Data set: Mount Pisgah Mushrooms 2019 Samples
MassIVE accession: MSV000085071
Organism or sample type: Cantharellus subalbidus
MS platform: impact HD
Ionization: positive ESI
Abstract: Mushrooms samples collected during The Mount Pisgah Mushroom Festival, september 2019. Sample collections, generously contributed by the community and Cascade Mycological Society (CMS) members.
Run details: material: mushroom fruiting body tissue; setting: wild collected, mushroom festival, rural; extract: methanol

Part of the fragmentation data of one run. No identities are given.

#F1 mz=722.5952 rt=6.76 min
[
81.0424 : 14
120.9426 : 14
144.0793 : 15
162.0931 : 12
236.1346 : 110
237.1366 : 14
276.2566 : 21
442.3496 : 45
443.3517 : 16
460.3582 : 350
461.3638 : 93
462.3647 : 19
480.3653 : 44
481.3703 : 13
498.3764 : 124
499.3820 : 38
577.5172 : 11
578.5134 : 24
599.5022 : 47
600.5033 : 22
601.5085 : 10
621.4860 : 77
622.4908 : 36
623.4919 : 16
629.4775 : 12
719.4642 : 26
720.4669 : 25
722.5952 : 999
]

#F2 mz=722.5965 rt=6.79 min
[
83.0591 : 7
120.9424 : 22
144.0804 : 25
162.0927 : 12
236.1343 : 114
237.1376 : 11
263.2247 : 9
442.3491 : 44
443.3510 : 10
460.3588 : 306
461.3626 : 95
462.3657 : 15
480.3669 : 35
498.3769 : 128
499.3769 : 38
576.5019 : 9
577.5080 : 10
578.5127 : 42
599.5028 : 49
600.5046 : 28
601.5180 : 11
621.4864 : 71
622.4851 : 39
623.4973 : 16
629.4727 : 13
719.4645 : 32
720.4677 : 22
722.5954 : 999
]

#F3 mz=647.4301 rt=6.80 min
[
93.0451 : 36
149.1119 : 41
159.0964 : 50
164.0592 : 40
175.1235 : 30
177.1098 : 29
293.2017 : 43
299.1891 : 94
313.1764 : 29
315.1842 : 160
325.2005 : 32
337.2667 : 53
349.2229 : 67
355.2294 : 29
359.1766 : 39
365.2108 : 30
369.1956 : 30
371.2108 : 999
372.2153 : 302
373.2200 : 39
377.1704 : 35
510.4772 : 41
523.5527 : 31
644.4191 : 129
644.4662 : 78
645.4114 : 154
645.4708 : 341
647.4299 : 979
]

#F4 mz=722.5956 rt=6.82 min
[
120.9428 : 28
144.0802 : 19
162.0940 : 11
236.1352 : 112
237.1385 : 13
263.2242 : 11
442.3485 : 55
443.3546 : 12
460.3592 : 366
461.3633 : 88
462.3690 : 15
480.3643 : 47
481.3664 : 16
498.3773 : 129
499.3775 : 41
576.5032 : 11
577.5052 : 11
578.5178 : 49
599.5018 : 60
600.5065 : 28
601.5103 : 11
621.4849 : 82
622.4894 : 46
623.4899 : 16
629.4781 : 17
719.4718 : 26
720.4727 : 18
722.5958 : 999
]

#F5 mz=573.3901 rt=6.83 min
[
95.0605 : 71
97.0400 : 39
105.0434 : 61
107.0618 : 70
109.0761 : 39
119.0589 : 71
121.0801 : 40
123.0572 : 32
133.0773 : 67
135.0954 : 36
145.0829 : 49
147.0982 : 45
163.0891 : 39
175.1279 : 39
177.1042 : 34
189.0981 : 37
263.2263 : 33
277.2075 : 38
291.1827 : 127
292.1856 : 51
293.1929 : 33
297.1712 : 999
298.1743 : 190
299.1855 : 481
300.1902 : 84
385.3021 : 35
571.4337 : 50
573.3899 : 176
]

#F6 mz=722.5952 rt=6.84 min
[
81.0430 : 10
120.9423 : 23
144.0808 : 21
236.1339 : 119
237.1388 : 15
263.2236 : 12
442.3500 : 54
443.3459 : 11
460.3596 : 364
461.3622 : 102
462.3671 : 17
480.3649 : 37
481.3661 : 17
498.3754 : 144
499.3786 : 39
576.5090 : 11
578.5127 : 43
579.5194 : 11
599.5039 : 39
600.5065 : 25
621.4872 : 77
622.4899 : 42
623.4980 : 14
629.4783 : 20
719.4703 : 18
720.4796 : 16
720.5798 : 11
722.5956 : 999
]

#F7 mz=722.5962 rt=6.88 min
[
120.9432 : 14
144.0805 : 14
236.1346 : 116
237.1389 : 13
442.3512 : 59
443.3478 : 15
460.3587 : 378
461.3629 : 115
462.3638 : 13
480.3640 : 53
481.3674 : 12
498.3758 : 126
499.3764 : 39
500.3865 : 10
576.5019 : 10
577.5074 : 17
578.5117 : 55
599.5012 : 44
600.5079 : 19
621.4836 : 69
622.4858 : 35
623.4973 : 15
627.4641 : 13
629.4756 : 13
719.4675 : 23
720.4713 : 14
720.5733 : 15
722.5940 : 999
]

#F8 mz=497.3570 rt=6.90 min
[
123.0555 : 62
216.0879 : 66
236.1325 : 54
270.3052 : 56
406.3077 : 57
424.2710 : 113
494.3593 : 185
494.5599 : 95
495.3341 : 145
495.3583 : 142
497.3570 : 999
]

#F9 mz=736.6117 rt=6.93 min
[
120.9428 : 83
163.9891 : 64
236.1347 : 104
237.1398 : 18
261.2098 : 16
456.3636 : 43
457.2900 : 59
474.3754 : 348
475.3782 : 89
480.3655 : 37
498.3767 : 119
499.3809 : 37
500.3867 : 21
575.5010 : 29
597.4871 : 193
598.4904 : 62
599.4948 : 23
601.5155 : 17
619.4701 : 384
620.4741 : 161
621.4783 : 41
637.4789 : 31
638.4838 : 17
695.4661 : 20
717.4503 : 203
718.4520 : 78
719.4526 : 21
736.6113 : 999
]

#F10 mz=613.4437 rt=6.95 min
[
115.0616 : 12
147.0560 : 21
207.0827 : 444
208.0872 : 40
305.2331 : 24
313.1687 : 26
329.1615 : 12
331.1787 : 416
332.1818 : 83
333.1875 : 14
429.3284 : 130
430.3303 : 34
595.4340 : 19
610.4164 : 55
611.4208 : 26
611.4644 : 30
613.4432 : 999
]

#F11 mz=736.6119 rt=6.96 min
[
120.9427 : 65
144.0807 : 22
163.9887 : 38
236.1344 : 102
237.1386 : 15
317.2382 : 14
456.3646 : 49
457.2881 : 37
457.3678 : 20
474.3752 : 337
475.3790 : 111
476.3799 : 16
480.3637 : 42
498.3754 : 137
499.3781 : 32
575.5007 : 22
597.4880 : 136
598.4892 : 57
599.4992 : 20
601.5214 : 18
619.4700 : 245
620.4728 : 109
621.4717 : 19
637.4767 : 19
695.4601 : 20
717.4479 : 145
718.4531 : 52
736.6113 : 999
]

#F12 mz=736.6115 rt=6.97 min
[
120.9426 : 59
144.0793 : 19
163.9894 : 49
236.1346 : 134
456.3633 : 60
457.2885 : 52
457.3663 : 17
474.3749 : 379
475.3794 : 113
476.3849 : 17
480.3629 : 37
498.3756 : 138
499.3781 : 43
500.3850 : 17
575.4995 : 28
597.4865 : 112
598.4911 : 53
599.4992 : 20
601.5184 : 18
619.4711 : 218
620.4730 : 75
621.4739 : 19
635.4628 : 23
637.4755 : 19
695.4604 : 24
717.4474 : 109
718.4534 : 43
736.6114 : 999
]

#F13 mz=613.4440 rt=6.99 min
[
109.0750 : 133
115.0620 : 336
121.0735 : 103
207.0820 : 254
221.1006 : 121
271.1559 : 103
273.1700 : 181
282.2672 : 130
289.1725 : 158
291.1831 : 999
293.2014 : 223
310.3020 : 192
319.2147 : 407
319.2654 : 109
321.2274 : 278
327.3174 : 136
331.1774 : 449
333.1902 : 109
335.2064 : 158
337.2726 : 269
338.2672 : 125
355.2868 : 117
417.3282 : 102
596.4946 : 107
610.4139 : 329
611.4251 : 818
611.9103 : 177
613.4456 : 859
]

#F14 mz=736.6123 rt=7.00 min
[
120.9425 : 52
144.0806 : 19
163.9885 : 32
236.1344 : 126
456.3636 : 43
457.3673 : 17
474.3751 : 376
475.3788 : 101
476.3817 : 18
480.3662 : 45
481.3651 : 16
498.3760 : 140
499.3776 : 44
575.5009 : 24
597.4861 : 97
598.4907 : 31
599.5017 : 20
601.5242 : 19
619.4685 : 124
620.4708 : 49
635.4634 : 73
636.4669 : 39
637.4773 : 21
695.4651 : 19
717.4490 : 79
718.4532 : 26
734.5932 : 16
736.6111 : 999
]

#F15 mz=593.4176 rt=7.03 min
[
95.0585 : 14
125.0744 : 14
148.0699 : 14
157.0857 : 18
159.0981 : 14
179.0907 : 14
195.0856 : 21
213.1484 : 14
291.1839 : 23
292.1863 : 16
293.1562 : 14
309.1934 : 19
310.3012 : 36
311.1499 : 18
313.1678 : 237
314.1718 : 23
315.1833 : 22
317.2026 : 29
327.3245 : 22
473.3461 : 14
590.3890 : 20
590.4555 : 15
591.4434 : 53
593.4166 : 999
]

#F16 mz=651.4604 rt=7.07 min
[
299.1870 : 85
375.2424 : 999
376.2459 : 263
377.2489 : 22
648.4940 : 31
649.4344 : 27
649.4979 : 22
651.4600 : 215
]

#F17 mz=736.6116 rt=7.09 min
[
144.0810 : 23
162.0931 : 10
236.1346 : 97
237.1372 : 15
456.3629 : 48
457.3692 : 10
459.3039 : 29
460.3096 : 9
474.3758 : 328
475.3789 : 94
476.3797 : 16
480.3651 : 37
481.3670 : 12
498.3757 : 124
499.3787 : 41
500.3854 : 11
597.4868 : 8
619.4717 : 9
635.4644 : 22
636.4683 : 8
733.4432 : 8
734.5963 : 8
736.6110 : 999
]

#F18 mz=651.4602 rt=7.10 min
[
95.0604 : 88
125.0725 : 51
137.0763 : 38
147.0963 : 37
149.1126 : 50
159.0968 : 65
173.1104 : 43
221.0981 : 42
221.1428 : 42
263.2256 : 57
277.2049 : 66
299.1873 : 112
300.1938 : 87
305.2013 : 78
313.1621 : 56
335.2267 : 41
336.2197 : 65
361.1923 : 61
371.2099 : 139
372.2153 : 44
375.2429 : 999
376.2441 : 242
481.3286 : 43
647.4791 : 39
648.4916 : 552
649.4608 : 336
649.4842 : 357
651.4564 : 387
]

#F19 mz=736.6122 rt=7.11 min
[
86.0698 : 7
132.0788 : 18
144.0815 : 16
162.0915 : 11
163.9875 : 8
236.1344 : 93
237.1364 : 15
456.3613 : 43
457.3666 : 15
459.3055 : 21
460.3091 : 7
474.3747 : 340
475.3795 : 102
476.3820 : 14
480.3635 : 35
481.3665 : 14
498.3762 : 108
499.3789 : 41
500.3870 : 17
597.4800 : 9
599.5033 : 8
619.4662 : 11
635.4630 : 23
636.4684 : 21
717.4434 : 8
733.4370 : 9
734.5894 : 12
736.6113 : 999
]

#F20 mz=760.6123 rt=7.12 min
[
144.0812 : 14
184.0553 : 681
185.0582 : 47
236.1347 : 103
237.1371 : 17
480.3639 : 80
481.3697 : 19
498.3756 : 477
499.3786 : 150
500.3896 : 53
502.4090 : 33
575.5054 : 42
576.5004 : 20
758.5817 : 55
760.6114 : 999
]

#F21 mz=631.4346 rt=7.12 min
[
135.0942 : 6
165.1075 : 5
221.0999 : 6
299.1880 : 29
333.2310 : 32
334.2405 : 10
349.2245 : 12
355.2161 : 27
356.2166 : 11
611.4576 : 7
628.4667 : 10
629.4748 : 43
631.4336 : 999
]

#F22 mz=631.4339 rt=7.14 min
[
133.0760 : 6
135.0984 : 7
147.0975 : 10
173.1135 : 6
299.1866 : 73
300.1931 : 12
333.2324 : 65
334.2385 : 16
339.2804 : 7
349.2267 : 7
355.2155 : 80
356.2197 : 26
628.4633 : 15
629.4771 : 51
631.4332 : 999
]

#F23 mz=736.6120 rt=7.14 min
[
86.0691 : 9
132.0796 : 26
144.0824 : 15
163.9894 : 29
236.1346 : 119
237.1401 : 11
456.3648 : 51
457.3699 : 11
474.3747 : 321
475.3777 : 90
476.3824 : 17
480.3629 : 44
481.3767 : 11
498.3752 : 121
499.3809 : 34
500.3906 : 17
575.5040 : 17
597.4899 : 23
599.4974 : 12
619.4675 : 16
635.4645 : 38
636.4651 : 25
637.4725 : 14
695.4712 : 8
733.4377 : 11
734.4554 : 16
734.5918 : 9
736.6116 : 999
]

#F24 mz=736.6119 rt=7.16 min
[
120.9430 : 14
144.0811 : 25
163.9875 : 24
236.1352 : 130
237.1373 : 23
456.3642 : 63
457.3697 : 18
474.3750 : 375
475.3781 : 125
476.3815 : 24
480.3640 : 38
498.3755 : 126
499.3775 : 35
500.3864 : 19
575.5045 : 22
576.5115 : 15
597.4860 : 25
598.4814 : 12
599.5022 : 12
619.4719 : 24
620.4720 : 15
635.4649 : 46
636.4689 : 26
695.4609 : 14
717.4487 : 14
733.4449 : 20
734.4454 : 16
736.6106 : 999
]

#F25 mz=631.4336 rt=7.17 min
[
81.0386 : 57
83.0210 : 34
95.0568 : 34
111.0931 : 33
131.0616 : 37
137.0345 : 38
145.0843 : 37
147.0971 : 46
149.0839 : 35
149.1095 : 38
157.0828 : 44
175.0956 : 48
185.1099 : 34
261.2120 : 35
267.1063 : 73
273.1727 : 104
274.1733 : 71
277.2027 : 62
337.2633 : 51
349.2236 : 75
350.2307 : 86
355.2132 : 78
356.2216 : 34
611.4596 : 34
627.4564 : 36
628.4614 : 201
629.4749 : 999
631.4310 : 485
]

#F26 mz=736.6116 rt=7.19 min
[
120.9430 : 18
144.0811 : 21
162.0941 : 12
163.9868 : 24
236.1357 : 150
237.1379 : 15
456.3657 : 63
457.3676 : 15
474.3754 : 373
475.3799 : 99
476.3825 : 16
480.3661 : 50
481.3749 : 16
498.3766 : 154
499.3784 : 41
500.3891 : 16
575.5003 : 14
597.4854 : 35
599.4995 : 12
619.4706 : 22
635.4621 : 37
636.4692 : 17
639.4978 : 10
695.4688 : 11
717.4533 : 14
733.4418 : 15
734.5923 : 15
736.6117 : 999
]

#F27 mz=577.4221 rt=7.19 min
[
67.0257 : 28
95.0595 : 36
139.0907 : 28
209.1368 : 30
239.2230 : 20
277.2034 : 31
279.2179 : 28
295.2117 : 25
299.1875 : 999
300.1904 : 230
301.2028 : 455
302.2094 : 91
574.3870 : 22
575.4134 : 63
575.5057 : 50
]

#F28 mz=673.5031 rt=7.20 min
[
99.0565 : 17
121.0753 : 12
257.1809 : 11
261.2072 : 13
279.2179 : 18
335.2095 : 39
336.2142 : 13
337.2637 : 23
339.2800 : 13
347.2122 : 14
391.2398 : 57
533.3818 : 22
543.3572 : 32
544.3640 : 13
545.3670 : 12
561.4847 : 11
573.4861 : 23
575.5026 : 36
576.5060 : 32
577.5355 : 12
670.4692 : 36
671.3545 : 19
671.4888 : 200
673.5028 : 999
]

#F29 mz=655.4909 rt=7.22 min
[
95.0596 : 7
101.0433 : 7
109.0766 : 8
119.0630 : 11
264.2531 : 13
268.2528 : 16
282.2685 : 42
300.2764 : 22
301.2121 : 8
315.1789 : 7
319.2097 : 28
320.2186 : 7
337.2612 : 15
339.1836 : 7
371.2116 : 13
372.2128 : 10
373.1585 : 7
375.2450 : 29
377.2616 : 14
561.4843 : 16
623.4249 : 7
638.6118 : 40
639.6124 : 18
652.4716 : 14
653.3644 : 7
653.4749 : 301
653.7738 : 15
655.4914 : 999
]

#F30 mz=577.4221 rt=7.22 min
[
131.0626 : 22
249.2137 : 21
250.2093 : 21
277.2045 : 26
293.2011 : 47
297.1677 : 30
299.1869 : 999
300.1911 : 168
301.2021 : 283
302.2081 : 78
575.4510 : 21
577.4236 : 68
]

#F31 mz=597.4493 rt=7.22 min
[
81.0382 : 16
121.0783 : 16
123.0901 : 14
124.0994 : 12
135.0911 : 16
137.1094 : 18
149.1102 : 14
173.0768 : 18
173.1157 : 13
184.0537 : 13
187.1302 : 21
261.2003 : 14
279.2205 : 22
313.1679 : 70
314.1757 : 18
317.1992 : 462
318.2012 : 75
319.2093 : 59
321.1696 : 92
402.2360 : 15
555.4443 : 65
556.4412 : 31
594.4650 : 13
595.4213 : 104
597.4504 : 999
]

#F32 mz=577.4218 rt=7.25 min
[
161.1128 : 24
181.1040 : 22
293.1986 : 108
294.1994 : 31
297.1724 : 78
299.1865 : 999
300.1903 : 142
301.2023 : 455
302.2067 : 111
307.0948 : 27
363.1641 : 66
364.1709 : 25
419.2254 : 26
574.4892 : 21
577.4225 : 127
]

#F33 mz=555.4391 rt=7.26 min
[
109.0776 : 44
117.0461 : 41
119.0625 : 49
131.0636 : 45
145.0808 : 70
147.0954 : 43
159.0979 : 81
171.1006 : 45
173.1128 : 119
183.0963 : 53
187.1320 : 100
201.1463 : 69
229.1827 : 65
243.1986 : 69
245.1369 : 38
259.1564 : 47
277.2079 : 45
287.1930 : 52
288.1918 : 39
301.2039 : 75
303.2220 : 56
327.2196 : 38
371.2839 : 40
443.3100 : 40
445.3282 : 40
497.2746 : 205
498.2795 : 59
555.4391 : 999
]

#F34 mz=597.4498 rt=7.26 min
[
95.0593 : 37
105.0467 : 14
115.0630 : 20
123.0593 : 19
133.0801 : 17
145.0816 : 23
173.1141 : 17
175.0922 : 14
293.1974 : 42
313.1653 : 219
314.1713 : 39
315.1822 : 36
317.1978 : 283
318.2009 : 76
319.2151 : 23
321.1687 : 128
323.1860 : 25
325.1985 : 14
399.2391 : 14
497.2770 : 32
497.3604 : 17
498.2827 : 37
499.2832 : 20
555.4407 : 36
556.4454 : 15
595.3723 : 27
595.4333 : 598
597.4499 : 999
]

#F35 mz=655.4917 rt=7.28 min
[
250.2385 : 19
251.2200 : 24
264.2563 : 93
265.2390 : 32
268.2555 : 20
282.2686 : 128
283.2725 : 26
286.2602 : 24
300.2802 : 55
301.2837 : 18
317.1977 : 50
319.2138 : 87
320.2174 : 18
335.1513 : 21
337.2642 : 19
373.2296 : 30
375.2440 : 47
376.2427 : 19
377.2592 : 116
602.5914 : 20
617.4183 : 30
620.5991 : 50
621.6060 : 27
638.6088 : 172
639.6122 : 83
652.4531 : 26
653.4760 : 649
655.4905 : 999
]

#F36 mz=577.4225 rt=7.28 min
[
95.0612 : 88
99.0532 : 91
109.0733 : 73
121.0770 : 74
145.0773 : 79
149.0733 : 216
163.0910 : 89
163.1284 : 80
175.0925 : 108
263.2249 : 97
273.1736 : 101
274.1788 : 172
277.2033 : 88
291.1833 : 219
292.1849 : 266
293.2014 : 89
297.1696 : 395
298.1734 : 93
299.1849 : 200
301.2019 : 75
307.0966 : 209
363.1628 : 999
364.1670 : 270
419.2208 : 285
420.2292 : 136
475.2970 : 296
575.4964 : 145
577.4290 : 78
]

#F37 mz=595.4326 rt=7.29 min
[
109.0434 : 8
145.0807 : 11
173.0744 : 9
185.1149 : 8
291.1859 : 17
292.1859 : 10
303.2219 : 7
313.1678 : 303
314.1702 : 67
315.1770 : 15
317.1982 : 85
318.2018 : 14
497.2768 : 19
498.2786 : 7
595.4324 : 999
]

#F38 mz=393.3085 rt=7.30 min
[
83.0585 : 28
95.0593 : 36
109.0763 : 50
123.0938 : 32
155.0650 : 26
157.0809 : 26
171.0979 : 41
173.0766 : 38
183.0985 : 72
197.1154 : 31
199.0940 : 42
209.1163 : 31
211.1307 : 38
214.1186 : 62
215.1261 : 34
223.1308 : 32
224.1425 : 73
226.1558 : 44
227.1257 : 49
241.1443 : 76
253.1453 : 208
254.1482 : 38
267.1619 : 100
268.1695 : 999
269.1728 : 221
270.1799 : 32
323.2260 : 32
393.3082 : 537
]

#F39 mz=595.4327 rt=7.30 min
[
107.0599 : 9
109.0416 : 6
109.0759 : 11
173.0832 : 8
195.0812 : 13
291.1890 : 6
299.1879 : 6
310.3022 : 18
313.1658 : 275
314.1713 : 57
315.1745 : 11
317.1970 : 92
318.2027 : 21
319.2108 : 8
327.3302 : 6
331.1771 : 7
534.6126 : 6
592.4365 : 6
595.4337 : 999
]

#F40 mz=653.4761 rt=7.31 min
[
95.0615 : 20
125.0736 : 18
135.0969 : 15
147.0976 : 20
264.2559 : 57
265.2372 : 21
268.2529 : 54
282.2674 : 166
283.2674 : 21
286.2607 : 22
300.2763 : 61
313.1636 : 19
317.1991 : 126
318.2028 : 23
319.1965 : 16
319.2219 : 16
337.2632 : 23
373.2271 : 67
375.2448 : 20
377.2598 : 89
378.2657 : 23
617.4144 : 25
620.6071 : 37
621.5967 : 20
638.6121 : 125
639.6138 : 55
651.4604 : 118
653.4764 : 999
]

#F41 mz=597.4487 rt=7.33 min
[
175.1263 : 15
195.0813 : 25
235.1164 : 13
303.2187 : 25
313.1693 : 19
317.1985 : 544
318.2015 : 107
319.1517 : 13
319.2094 : 38
331.1702 : 11
337.1622 : 12
497.3637 : 14
595.3260 : 12
595.4311 : 96
597.4480 : 999
]

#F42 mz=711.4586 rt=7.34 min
[
120.9424 : 211
236.1359 : 178
243.1977 : 53
279.2207 : 49
317.2403 : 55
337.2670 : 57
437.1986 : 57
446.3424 : 300
447.3434 : 101
498.3739 : 97
551.3210 : 57
573.4862 : 435
574.4951 : 178
575.5002 : 260
595.4690 : 999
596.4736 : 496
597.4775 : 157
607.3864 : 54
613.4818 : 80
614.4782 : 51
615.4986 : 136
663.4557 : 63
693.4476 : 584
694.4502 : 309
695.4504 : 91
708.5803 : 793
709.4795 : 52
709.5835 : 476
]

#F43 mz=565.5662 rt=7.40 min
[
281.2835 : 132
282.2664 : 999
283.2729 : 187
299.2950 : 248
300.2961 : 72
309.3161 : 186
310.3009 : 852
311.3043 : 92
327.3274 : 176
328.3255 : 68
563.3792 : 20
565.5640 : 73
]

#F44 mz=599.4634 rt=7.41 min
[
79.0284 : 6
81.0431 : 7
105.0444 : 6
107.0646 : 7
119.0637 : 8
135.0964 : 5
191.1275 : 10
193.1009 : 6
221.0997 : 17
273.1744 : 11
317.1985 : 116
318.1965 : 26
319.1544 : 6
319.2144 : 72
320.2195 : 18
321.2301 : 15
345.1974 : 14
346.1933 : 5
399.2539 : 11
413.3385 : 5
585.4427 : 7
596.3991 : 7
597.4494 : 61
599.4631 : 999
]

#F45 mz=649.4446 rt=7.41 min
[
135.0943 : 21
207.0825 : 999
208.0862 : 130
209.0892 : 21
265.2386 : 20
305.1983 : 56
317.1992 : 34
355.2177 : 69
465.3330 : 30
647.4886 : 29
649.4398 : 20
]

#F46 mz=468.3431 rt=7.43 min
[
69.0409 : 51
93.0436 : 32
109.0770 : 39
123.0930 : 30
125.1097 : 82
131.0623 : 37
133.0790 : 48
147.0938 : 41
149.1151 : 30
176.0869 : 33
183.1060 : 32
187.1306 : 89
218.1392 : 225
227.1691 : 37
257.2155 : 40
271.2312 : 46
272.1898 : 31
300.2185 : 78
342.2690 : 614
343.2764 : 367
344.2847 : 81
379.2914 : 58
397.3019 : 478
398.3054 : 213
399.3097 : 44
450.3341 : 115
451.3355 : 63
468.3433 : 999
]

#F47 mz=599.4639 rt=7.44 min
[
95.0583 : 21
123.0197 : 34
127.0884 : 18
135.0961 : 38
282.2799 : 20
319.2158 : 240
320.2169 : 73
321.1700 : 26
337.2660 : 23
411.3618 : 65
541.3732 : 19
543.4728 : 19
596.4520 : 24
597.3033 : 33
597.4440 : 110
599.4634 : 999
]

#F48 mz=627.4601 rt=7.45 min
[
109.0436 : 46
161.0759 : 43
221.0988 : 423
273.1722 : 173
291.1841 : 77
302.2364 : 47
339.2798 : 72
343.1832 : 47
345.1965 : 309
347.2144 : 100
429.3269 : 55
573.4929 : 41
611.4673 : 104
624.0281 : 271
624.4293 : 106
625.3265 : 47
625.4381 : 132
625.5118 : 51
627.4604 : 999
]

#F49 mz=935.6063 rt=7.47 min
[
293.2002 : 14
329.1637 : 124
330.1678 : 11
336.2008 : 12
349.1919 : 13
525.3165 : 11
616.5022 : 11
629.4145 : 32
630.4289 : 16
643.3986 : 44
644.3993 : 40
645.4070 : 12
659.3948 : 54
661.3937 : 11
661.4290 : 18
801.5324 : 21
931.6990 : 16
933.5969 : 32
933.6575 : 27
933.7093 : 18
935.6075 : 999
]

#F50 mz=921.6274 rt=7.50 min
[
91.0283 : 6
95.0580 : 7
293.2075 : 5
299.1869 : 7
303.2237 : 8
315.1838 : 25
319.2122 : 5
363.1741 : 7
589.4465 : 6
599.4961 : 6
607.4402 : 7
608.4329 : 8
629.4177 : 98
630.4206 : 45
631.4219 : 13
639.5003 : 7
645.4131 : 54
646.4250 : 22
647.4166 : 7
739.5549 : 5
804.5668 : 5
805.5504 : 6
863.6292 : 7
864.6219 : 7
917.7195 : 15
918.7236 : 8
919.7461 : 71
921.6266 : 999
]

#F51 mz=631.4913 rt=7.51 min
[
91.0275 : 22
121.0816 : 20
147.0955 : 19
149.0760 : 41
173.1139 : 28
175.0931 : 19
221.1014 : 19
263.2261 : 32
277.2064 : 33
305.1996 : 111
306.1978 : 20
307.2184 : 29
313.2602 : 24
319.2185 : 102
337.2697 : 22
349.2242 : 117
350.2294 : 40
371.2054 : 21
375.2430 : 212
376.2441 : 28
571.5048 : 19
629.4731 : 129
629.5518 : 35
631.4896 : 999
]
